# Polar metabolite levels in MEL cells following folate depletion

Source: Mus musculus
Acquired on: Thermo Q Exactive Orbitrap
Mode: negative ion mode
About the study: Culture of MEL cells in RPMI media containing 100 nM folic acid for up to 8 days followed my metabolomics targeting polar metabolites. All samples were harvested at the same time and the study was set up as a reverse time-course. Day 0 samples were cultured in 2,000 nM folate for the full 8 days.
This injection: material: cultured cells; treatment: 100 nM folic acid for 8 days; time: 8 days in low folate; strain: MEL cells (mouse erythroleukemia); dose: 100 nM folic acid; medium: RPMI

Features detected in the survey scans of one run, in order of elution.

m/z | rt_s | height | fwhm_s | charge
576.949 | 666 | 3.6e5 | 11 | 2
565.963 | 666 | 2.8e5 | 11 | 1
203.068 | 666 | 2.6e5 | 18 | -
792.052 | 666 | 2.4e5 | 9 | -
74.994 | 666 | 2.2e5 | 18 | -
535.038 | 666 | 2.1e5 | 16 | -
770.478 | 666 | 2.0e5 | 9 | 2
558.914 | 666 | 1.9e5 | 14 | -
281.464 | 666 | 1.9e5 | 14 | -
278.952 | 666 | 1.7e5 | 14 | -
561.949 | 666 | 1.7e5 | 11 | -
476.991 | 666 | 1.7e5 | 14 | 2
276.981 | 666 | 1.7e5 | 14 | -
814.021 | 666 | 1.6e5 | 11 | -
583.918 | 666 | 1.6e5 | 11 | -
792.448 | 666 | 1.5e5 | 9 | -
293.487 | 666 | 1.5e5 | 18 | -
660.006 | 666 | 1.5e5 | 9 | -
158.926 | 666 | 1.4e5 | 18 | -
351.058 | 666 | 1.3e5 | 16 | -
538.950 | 666 | 1.3e5 | 14 | -
260.861 | 666 | 1.2e5 | 16 | -
782.965 | 666 | 9.1e4 | 9 | -
252.993 | 666 | 7.7e4 | 9 | -
290.968 | 666 | 7.5e4 | 21 | -
126.500 | 666 | 7.0e4 | 11 | -
282.449 | 666 | 7.0e4 | 9 | -
166.023 | 666 | 6.4e4 | 46 | -
501.219 | 666 | 5.7e4 | 7 | -
623.949 | 666 | 5.7e4 | 11 | -
505.685 | 666 | 5.4e4 | 14 | -
282.463 | 666 | 5.0e4 | 14 | -
506.366 | 666 | 4.7e4 | 11 | -
156.067 | 666 | 4.0e4 | 25 | -
505.623 | 666 | 3.6e4 | 7 | -
346.057 | 668 | 5.1e5 | 23 | -
217.036 | 668 | 4.8e5 | 14 | 1
355.981 | 668 | 2.8e5 | 11 | -
524.963 | 668 | 2.7e5 | 14 | -
421.105 | 668 | 1.3e5 | 14 | -
567.940 | 668 | 1.2e5 | 14 | -
272.481 | 668 | 1.1e5 | 14 | -
505.939 | 668 | 8.9e4 | 17 | -
114.020 | 668 | 8.7e4 | 25 | -
284.066 | 668 | 7.5e4 | 14 | -
140.966 | 668 | 5.8e4 | 14 | -
226.997 | 668 | 5.7e4 | 11 | -
281.979 | 668 | 5.5e4 | 9 | -
557.496 | 668 | 4.6e4 | 14 | -
73.030 | 668 | 4.5e4 | 56 | -
505.614 | 668 | 4.4e4 | 10 | -
135.035 | 670 | 2.4e5 | 21 | -
439.098 | 670 | 8.4e4 | 14 | -
205.984 | 670 | 8.1e4 | 14 | -
565.918 | 670 | 7.8e4 | 18 | -
152.535 | 670 | 7.7e4 | 9 | -
134.978 | 670 | 7.6e4 | 23 | -
448.006 | 670 | 4.7e4 | 12 | -
135.024 | 673 | 2.6e5 | 9 | -
135.025 | 673 | 2.2e5 | 14 | -
735.984 | 673 | 1.4e5 | 16 | 1
390.956 | 673 | 1.3e5 | 16 | -
247.046 | 673 | 1.2e5 | 23 | -
367.488 | 673 | 1.1e5 | 12 | -
233.031 | 673 | 8.6e4 | 12 | -
465.478 | 673 | 8.6e4 | 9 | -
244.962 | 673 | 7.4e4 | 14 | -
328.938 | 673 | 7.4e4 | 14 | -
323.030 | 673 | 7.3e4 | 14 | -
89.006 | 673 | 7.1e4 | 9 | -
419.025 | 673 | 6.1e4 | 12 | -
206.031 | 673 | 6.0e4 | 11 | -
382.040 | 673 | 5.8e4 | 12 | -
399.043 | 673 | 5.5e4 | 16 | -
157.051 | 673 | 5.3e4 | 23 | -
533.207 | 673 | 5.2e4 | 12 | -
136.962 | 673 | 5.2e4 | 16 | -
144.067 | 673 | 4.3e4 | 16 | -
118.051 | 673 | 3.9e4 | 19 | -
685.012 | 673 | 3.7e4 | 9 | -
289.116 | 675 | 4.9e5 | 14 | -
349.023 | 675 | 2.8e5 | 12 | -
211.002 | 675 | 2.4e5 | 16 | -
587.033 | 675 | 1.9e5 | 14 | -
456.994 | 675 | 1.4e5 | 12 | -
152.987 | 675 | 8.2e4 | 30 | -
304.983 | 675 | 7.9e4 | 16 | -
424.056 | 675 | 6.8e4 | 14 | -
310.009 | 675 | 5.5e4 | 14 | -
519.192 | 675 | 5.3e4 | 18 | -
602.998 | 675 | 4.6e4 | 12 | -
185.119 | 675 | 2.9e4 | 14 | -
169.088 | 675 | 2.9e4 | 9 | -
406.045 | 675 | 2.7e4 | 14 | -
309.507 | 677 | 3.5e5 | 14 | -
425.040 | 677 | 3.2e5 | 19 | -
390.038 | 677 | 2.8e5 | 21 | -
135.038 | 677 | 1.0e5 | 16 | -
389.018 | 677 | 9.9e4 | 14 | -
172.002 | 677 | 8.1e4 | 30 | -
332.064 | 677 | 7.7e4 | 16 | -
346.949 | 677 | 6.8e4 | 16 | -
351.039 | 677 | 6.4e4 | 16 | -
326.975 | 677 | 6.1e4 | 16 | -
387.971 | 677 | 5.4e4 | 28 | -
87.045 | 677 | 4.0e4 | 9 | -
310.989 | 679 | 4.2e5 | 25 | -
228.997 | 679 | 2.7e5 | 23 | -
388.967 | 679 | 1.9e5 | 28 | -
406.033 | 679 | 1.5e5 | 16 | -
362.052 | 679 | 1.4e5 | 14 | -
309.993 | 679 | 1.2e5 | 23 | -
157.012 | 679 | 1.1e5 | 23 | -
125.901 | 679 | 1.1e5 | 12 | -
381.032 | 679 | 8.6e4 | 21 | -
134.988 | 679 | 7.8e4 | 18 | -
145.051 | 679 | 5.7e4 | 162 | -
135.045 | 679 | 5.3e4 | 40 | -
135.040 | 679 | 5.1e4 | 12 | -
347.027 | 679 | 4.6e4 | 28 | -
130.015 | 679 | 4.6e4 | 54 | -
154.015 | 679 | 4.2e4 | 47 | -
131.024 | 679 | 2.9e4 | 9 | -
233.155 | 679 | 2.6e4 | 23 | -
303.084 | 682 | 1.3e5 | 14 | -
380.016 | 682 | 9.5e4 | 16 | -
239.004 | 682 | 9.4e4 | 33 | -
394.013 | 682 | 7.7e4 | 19 | -
91.022 | 682 | 7.1e4 | 462 | -
318.061 | 682 | 6.8e4 | 12 | -
101.061 | 682 | 5.5e4 | 238 | -
263.041 | 682 | 3.6e4 | 16 | -
466.944 | 682 | 3.0e4 | 9 | -
180.953 | 682 | 2.7e4 | 12 | -
467.046 | 684 | 1.9e5 | 14 | -
357.001 | 684 | 1.6e5 | 16 | -
519.053 | 684 | 6.9e4 | 8 | -
287.100 | 684 | 6.2e4 | 14 | -
154.999 | 684 | 4.0e4 | 35 | -
489.028 | 684 | 3.0e4 | 12 | -
82.030 | 684 | 2.6e4 | 19 | -
154.051 | 684 | 2.5e4 | 9 | -
347.003 | 686 | 3.0e5 | 12 | -
232.953 | 686 | 1.8e5 | 12 | -
377.014 | 686 | 1.8e5 | 16 | -
199.002 | 686 | 1.2e5 | 14 | -
328.993 | 686 | 1.1e5 | 14 | -
445.017 | 686 | 1.0e5 | 9 | -
160.963 | 686 | 9.5e4 | 14 | -
447.065 | 686 | 9.4e4 | 14 | -
428.086 | 686 | 8.7e4 | 12 | -
400.995 | 686 | 7.0e4 | 16 | -
359.004 | 686 | 6.9e4 | 14 | -
136.964 | 686 | 5.7e4 | 16 | -
356.389 | 686 | 5.4e4 | 19 | -
435.056 | 686 | 5.2e4 | 12 | -
339.025 | 686 | 4.5e4 | 9 | -
291.037 | 686 | 4.0e4 | 21 | -
163.062 | 686 | 3.7e4 | 33 | -
331.008 | 689 | 3.6e5 | 12 | -
535.086 | 689 | 3.0e5 | 19 | 2
96.978 | 689 | 2.4e5 | 75 | -
361.019 | 689 | 2.1e5 | 14 | -
206.968 | 689 | 1.4e5 | 16 | -
186.047 | 689 | 1.3e5 | 14 | -
226.943 | 689 | 9.3e4 | 12 | -
262.964 | 689 | 9.2e4 | 21 | -
375.039 | 689 | 7.3e4 | 30 | -
254.992 | 689 | 7.0e4 | 16 | -
160.950 | 689 | 7.0e4 | 271 | -
152.036 | 689 | 6.5e4 | 115 | -
365.014 | 689 | 6.2e4 | 12 | -
304.062 | 689 | 5.4e4 | 12 | -
109.041 | 689 | 5.4e4 | 49 | -
384.052 | 689 | 5.2e4 | 21 | -
254.044 | 689 | 4.6e4 | 9 | -
220.984 | 689 | 3.8e4 | 9 | -
158.010 | 689 | 3.7e4 | 21 | -
366.939 | 689 | 3.6e4 | 9 | -
166.015 | 689 | 3.1e4 | 26 | -
241.058 | 689 | 2.9e4 | 9 | -
395.084 | 689 | 2.6e4 | 9 | -
173.082 | 689 | 2.6e4 | 14 | -
402.013 | 691 | 3.5e5 | 16 | -
332.022 | 691 | 2.5e5 | 16 | -
349.055 | 691 | 1.4e5 | 19 | -
371.540 | 691 | 9.7e4 | 16 | -
275.089 | 691 | 9.3e4 | 12 | -
288.960 | 691 | 7.5e4 | 14 | -
235.046 | 691 | 6.6e4 | 28 | -
169.099 | 691 | 6.2e4 | 248 | -
94.978 | 691 | 4.8e4 | 19 | -
130.999 | 691 | 4.4e4 | 28 | -
197.959 | 691 | 4.2e4 | 40 | -
395.025 | 691 | 4.0e4 | 9 | -
127.040 | 691 | 3.9e4 | 51 | -
136.964 | 693 | 6.4e4 | 12 | -
118.051 | 693 | 3.8e4 | 16 | -
159.067 | 693 | 3.6e4 | 49 | -
487.202 | 693 | 3.4e4 | 14 | -
